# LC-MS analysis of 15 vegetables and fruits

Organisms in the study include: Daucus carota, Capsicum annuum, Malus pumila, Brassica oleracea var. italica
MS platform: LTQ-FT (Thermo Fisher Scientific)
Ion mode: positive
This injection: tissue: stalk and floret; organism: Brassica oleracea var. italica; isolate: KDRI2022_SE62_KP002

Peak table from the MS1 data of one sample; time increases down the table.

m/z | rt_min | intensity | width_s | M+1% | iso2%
423.954 | 9.61 | 3.2e5 | 32 | - | -
424.955 | 9.61 | 2.1e5 | 32 | - | -
539.933 | 9.61 | 1.6e5 | 32 | 50 | 33
537.934 | 9.61 | 1.5e5 | 32 | - | -
265.015 | 9.68 | 1.4e6 | 32 | 26 | 27
241.999 | 9.68 | 7.0e5 | 32 | 27 | 31
192.062 | 9.68 | 3.5e5 | 41 | - | -
425.952 | 9.68 | 2.2e5 | 32 | - | -
673.218 | 9.68 | 2.0e5 | 36 | - | -
151.035 | 9.68 | 1.9e5 | 36 | - | -
169.046 | 9.68 | 1.6e5 | 36 | - | -
843.095 | 9.68 | 1.4e5 | 36 | - | -
280.993 | 9.73 | 3.2e5 | 28 | 16 | -
677.022 | 9.73 | 2.8e5 | 28 | - | -
614.739 | 9.73 | 2.2e5 | 28 | - | -
750.203 | 9.73 | 2.1e5 | 28 | - | -
257.977 | 9.73 | 2.1e5 | 24 | - | -
675.750 | 9.73 | 2.0e5 | 36 | - | -
612.643 | 9.73 | 1.9e5 | 28 | - | -
218.983 | 9.73 | 1.9e5 | 32 | - | -
747.085 | 9.73 | 1.7e5 | 25 | - | -
304.959 | 9.80 | 2.5e5 | 24 | - | -
306.956 | 9.80 | 1.7e5 | 28 | - | -
461.292 | 10.35 | 1.6e5 | 14 | 37 | -
607.397 | 10.35 | 1.5e5 | 14 | 41 | 60
293.218 | 10.40 | 4.0e5 | 22 | 12 | -
147.112 | 10.40 | 3.9e5 | 26 | - | -
638.339 | 10.40 | 1.9e5 | 14 | 61 | -
407.085 | 10.64 | 1.7e5 | 15 | - | -
390.947 | 10.70 | 2.7e5 | 15 | - | -
642.829 | 10.70 | 2.2e5 | 15 | - | -
223.024 | 10.70 | 2.2e5 | 15 | - | -
306.986 | 10.70 | 1.7e5 | 15 | - | -
474.908 | 10.70 | 1.6e5 | 11 | - | -
296.803 | 10.88 | 4.4e5 | 20 | - | -
212.842 | 10.88 | 3.1e5 | 20 | - | -
464.726 | 10.88 | 2.5e5 | 23 | - | -
548.688 | 10.88 | 1.9e5 | 23 | - | -
290.847 | 11.14 | 1.2e6 | 21 | - | -
374.808 | 11.14 | 6.8e5 | 21 | - | -
458.770 | 11.14 | 6.6e5 | 21 | - | -
542.731 | 11.14 | 6.5e5 | 16 | - | -
626.692 | 11.14 | 4.1e5 | 16 | - | -
544.730 | 11.14 | 3.8e5 | 16 | - | -
292.845 | 11.14 | 3.4e5 | 21 | - | -
460.768 | 11.14 | 2.7e5 | 21 | - | -
442.796 | 11.14 | 2.4e5 | 20 | - | -
628.691 | 11.14 | 2.4e5 | 16 | - | -
399.911 | 11.14 | 2.3e5 | 21 | - | -
274.873 | 11.14 | 2.0e5 | 16 | - | -
202.030 | 11.14 | 1.8e5 | 24 | - | -
315.950 | 11.14 | 1.8e5 | 21 | - | -
358.834 | 11.14 | 1.6e5 | 16 | - | -
380.062 | 11.14 | 1.4e5 | 16 | - | -
206.886 | 11.21 | 4.5e5 | 21 | - | -
376.807 | 11.21 | 2.6e5 | 21 | - | -
483.872 | 11.21 | 1.9e5 | 16 | - | -
231.989 | 11.21 | 1.7e5 | 21 | - | -
632.652 | 11.27 | 1.8e5 | 36 | - | -
189.160 | 11.35 | 4.6e5 | 20 | - | -
175.119 | 11.41 | 2.9e6 | 15 | - | -
677.021 | 11.41 | 5.3e5 | 64 | - | -
675.750 | 11.41 | 4.1e5 | 49 | - | -
673.217 | 11.41 | 4.1e5 | 68 | - | -
612.644 | 11.41 | 3.8e5 | 64 | - | -
614.740 | 11.41 | 3.7e5 | 71 | - | -
671.959 | 11.41 | 2.3e5 | 68 | - | -
615.792 | 11.41 | 2.0e5 | 64 | - | -
747.085 | 11.41 | 1.9e5 | 67 | - | -
748.641 | 11.41 | 1.8e5 | 58 | - | -
266.159 | 11.48 | 9.7e5 | 11 | - | -
962.236 | 11.48 | 1.5e5 | 28 | - | -
964.817 | 11.48 | 1.3e5 | 23 | - | -
635.213 | 11.60 | 4.0e6 | 14 | - | -
541.116 | 11.60 | 5.1e5 | 14 | - | -
649.228 | 11.71 | 2.3e6 | 25 | 26 | -
750.203 | 11.71 | 2.4e5 | 65 | - | -
665.219 | 11.71 | 2.3e5 | 12 | - | -
147.076 | 11.75 | 1.0e6 | 18 | - | -
489.192 | 11.75 | 4.4e5 | 18 | - | -
184.073 | 11.75 | 4.0e5 | 15 | - | -
330.142 | 11.75 | 3.3e5 | 15 | - | -
686.225 | 11.75 | 1.6e5 | 15 | - | -
293.145 | 11.80 | 4.7e6 | 18 | 10 | -
367.139 | 11.80 | 4.0e5 | 18 | - | -
399.144 | 11.80 | 2.9e5 | 12 | - | -
724.182 | 11.80 | 1.7e5 | 18 | - | -
964.826 | 12.01 | 1.4e5 | 30 | - | -
298.106 | 12.05 | 1.3e6 | 14 | - | -
255.100 | 12.05 | 8.7e5 | 15 | - | -
258.110 | 12.10 | 2.0e6 | 19 | 8 | -
275.135 | 12.10 | 1.7e5 | 16 | - | -
748.639 | 12.10 | 1.5e5 | 28 | - | -
303.067 | 12.14 | 4.6e6 | 16 | 9 | 9
299.090 | 12.14 | 1.9e6 | 16 | 10 | -
152.037 | 12.14 | 7.8e5 | 19 | - | -
148.060 | 12.14 | 2.7e5 | 19 | - | -
280.096 | 12.14 | 1.6e5 | 17 | - | -
654.189 | 12.20 | 1.6e6 | 19 | 24 | -
626.195 | 12.20 | 2.8e5 | 18 | - | -
176.102 | 12.20 | 1.5e5 | 12 | - | -
309.129 | 12.27 | 1.4e6 | 22 | 11 | -
568.189 | 12.27 | 1.2e6 | 16 | - | -
650.214 | 12.27 | 4.0e5 | 23 | - | -
304.161 | 12.33 | 5.8e5 | 15 | - | -
494.153 | 12.40 | 2.0e6 | 22 | 19 | 6
490.176 | 12.40 | 1.0e6 | 14 | 22 | -
656.203 | 12.40 | 4.4e5 | 28 | 24 | -
652.227 | 12.40 | 2.7e5 | 14 | - | -
266.123 | 12.40 | 2.1e5 | 25 | - | -
294.100 | 12.40 | 1.8e5 | 18 | - | -
843.093 | 12.40 | 1.7e5 | 32 | - | -
332.100 | 12.40 | 1.6e5 | 14 | - | -
305.145 | 12.40 | 1.4e5 | 14 | - | -
325.112 | 12.46 | 8.3e6 | 17 | 14 | 2
381.079 | 12.46 | 9.3e5 | 14 | 12 | -
649.217 | 12.46 | 8.7e5 | 10 | - | -
314.090 | 12.46 | 6.6e5 | 18 | - | -
360.149 | 12.46 | 5.9e5 | 14 | - | -
279.118 | 12.46 | 3.9e5 | 14 | - | -
219.026 | 12.46 | 3.8e5 | 17 | - | -
518.171 | 12.46 | 3.5e5 | 14 | - | -
723.194 | 12.46 | 3.3e5 | 14 | - | -
342.139 | 12.46 | 3.0e5 | 17 | - | -
289.091 | 12.46 | 2.8e5 | 17 | - | -
414.159 | 12.46 | 2.4e5 | 17 | - | -
432.170 | 12.46 | 2.4e5 | 14 | - | -
338.107 | 12.46 | 2.0e5 | 14 | - | -
487.164 | 12.46 | 1.6e5 | 20 | - | -
623.196 | 12.46 | 1.5e5 | 10 | - | -
217.082 | 12.46 | 1.4e5 | 13 | - | -
475.177 | 12.46 | 1.4e5 | 14 | - | -
448.165 | 12.46 | 1.3e5 | 14 | - | -
281.080 | 12.51 | 2.1e6 | 20 | 11 | 4
519.177 | 12.51 | 1.4e6 | 16 | 19 | -
681.227 | 12.51 | 1.9e5 | 13 | - | -
204.086 | 12.51 | 1.4e5 | 24 | - | -
310.113 | 12.51 | 1.4e5 | 17 | - | -
177.062 | 12.57 | 3.0e5 | 24 | - | -
427.094 | 12.62 | 3.0e6 | 16 | 16 | 9
203.150 | 12.62 | 4.2e5 | 13 | - | -
353.116 | 12.67 | 5.8e5 | 18 | 7 | -
191.102 | 12.74 | 2.2e5 | 16 | - | -
519.177 | 12.92 | 1.1e6 | 13 | 20 | -
494.153 | 12.92 | 4.5e5 | 15 | - | -
446.186 | 12.92 | 4.5e5 | 13 | - | -
489.192 | 12.92 | 2.2e5 | 32 | - | -
276.119 | 12.98 | 2.0e6 | 15 | 11 | -
618.234 | 12.98 | 1.6e6 | 11 | 24 | 35
360.149 | 12.98 | 6.5e5 | 38 | - | -
723.193 | 12.98 | 4.1e5 | 28 | - | -
780.287 | 12.98 | 3.4e5 | 14 | - | -
702.265 | 12.98 | 3.3e5 | 28 | - | -
432.170 | 12.98 | 2.8e5 | 28 | 15 | -
960.349 | 12.98 | 1.7e5 | 11 | - | -
475.176 | 12.98 | 1.5e5 | 11 | - | -
543.131 | 13.02 | 2.3e5 | 16 | - | -
522.203 | 13.02 | 1.7e5 | 17 | - | -
487.164 | 13.02 | 1.4e5 | 14 | - | -
458.186 | 13.06 | 1.5e7 | 17 | 20 | 5
490.175 | 13.06 | 4.3e5 | 20 | - | -
231.134 | 13.11 | 6.8e5 | 17 | - | -
800.301 | 13.11 | 6.6e5 | 17 | 33 | -
476.195 | 13.11 | 1.6e5 | 22 | - | -
504.191 | 13.15 | 4.6e6 | 17 | 20 | 5
846.306 | 13.15 | 3.8e5 | 14 | 35 | -
503.207 | 13.15 | 3.6e5 | 14 | - | -
747.086 | 13.15 | 1.4e5 | 28 | - | -
724.199 | 13.15 | 1.4e5 | 28 | - | -
379.134 | 13.20 | 1.3e6 | 14 | 17 | -
381.079 | 13.20 | 1.1e6 | 35 | 13 | 8
606.185 | 13.20 | 2.1e5 | 20 | - | -
425.139 | 13.26 | 4.2e5 | 12 | - | -
547.233 | 13.26 | 2.1e5 | 9 | - | -
522.147 | 13.26 | 1.8e5 | 12 | - | -
264.071 | 13.30 | 1.3e6 | 21 | 8 | -
246.060 | 13.30 | 4.7e5 | 21 | - | -
644.142 | 13.30 | 3.3e5 | 14 | - | -
605.201 | 13.30 | 1.8e5 | 11 | - | -
677.177 | 13.34 | 2.4e5 | 11 | - | -
302.026 | 13.34 | 2.3e5 | 18 | - | -
565.090 | 13.34 | 2.0e5 | 11 | - | -
138.055 | 13.34 | 1.8e5 | 17 | - | -
335.063 | 13.39 | 4.1e5 | 14 | - | -
222.097 | 13.39 | 1.4e5 | 17 | - | -
1291.353 | 13.50 | 3.0e5 | 18 | 57 | -
1108.370 | 13.50 | 2.0e5 | 15 | 56 | -
786.283 | 13.50 | 1.7e5 | 16 | 33 | -
277.102 | 13.50 | 1.5e5 | 29 | - | -
948.338 | 13.54 | 7.5e5 | 20 | 37 | 14
1270.430 | 13.54 | 5.3e5 | 21 | 56 | 22
969.265 | 13.54 | 5.0e5 | 23 | 39 | -
1291.362 | 13.54 | 3.0e5 | 23 | 56 | -
263.016 | 13.54 | 2.3e5 | 27 | - | -
931.312 | 13.57 | 9.6e5 | 18 | 36 | 12
1235.392 | 13.57 | 6.6e5 | 18 | 53 | 22
971.305 | 13.57 | 4.5e5 | 18 | 41 | -
1253.405 | 13.57 | 3.6e5 | 18 | 52 | 19
1103.349 | 13.57 | 3.3e5 | 18 | 44 | -
809.255 | 13.57 | 3.2e5 | 18 | 30 | -
